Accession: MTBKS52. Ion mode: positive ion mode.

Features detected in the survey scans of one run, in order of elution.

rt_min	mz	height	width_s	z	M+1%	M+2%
12.42	101.508	8.8e0	5	-	-	-
12.42	196.987	7.1e0	4	-	-	-
12.43	143.960	4.7e1	6	-	-	-
12.45	172.986	1.7e1	3	-	-	-
12.45	110.521	1.2e1	4	-	-	-
12.45	127.975	7.1e0	4	-	-	-
12.46	101.067	2.2e1	5	-	-	-
12.46	274.860	1.2e1	5	-	-	-
12.46	139.025	1.0e1	7	-	-	-
12.47	241.886	3.3e1	12	-	-	-
12.47	102.509	1.0e1	3	-	-	-
12.48	243.896	1.8e1	3	-	-	-
12.48	147.955	5.1e0	5	-	-	-
12.49	186.977	8.1e1	4	-	-	-
12.49	113.017	3.4e1	7	-	-	-
12.49	138.956	4.1e0	5	-	-	-
12.50	112.519	4.1e1	9	-	-	-
12.50	178.996	1.1e1	4	-	-	-
12.50	242.875	6.1e0	4	-	-	-
12.51	401.845	3.9e0	5	-	-	-
12.52	156.982	1.9e1	4	-	-	-
12.53	119.007	8.1e0	4	-	-	-
12.54	151.961	1.0e1	5	-	-	-
12.54	114.015	9.7e0	6	-	-	-
12.54	149.037	6.1e0	5	-	-	-
12.55	141.961	8.4e1	7	-	-	-
12.56	186.972	8.1e1	4	-	-	-
12.56	129.046	1.2e1	4	-	-	-
12.56	282.912	1.0e1	3	-	-	-
12.56	147.940	4.1e0	3	-	-	-
12.56	113.104	3.0e0	8	-	-	-
12.57	140.995	3.2e1	3	-	-	-
12.57	102.506	9.1e0	4	-	-	-
12.57	274.861	1.2e1	4	-	-	-
12.58	108.019	1.6e1	6	-	-	-
12.58	111.603	5.1e0	5	-	-	-
12.59	195.992	2.9e1	4	-	-	-
12.59	144.983	1.9e1	3	-	-	-
12.60	154.972	6.2e1	5	-	-	-
12.60	149.946	1.3e1	4	-	-	-
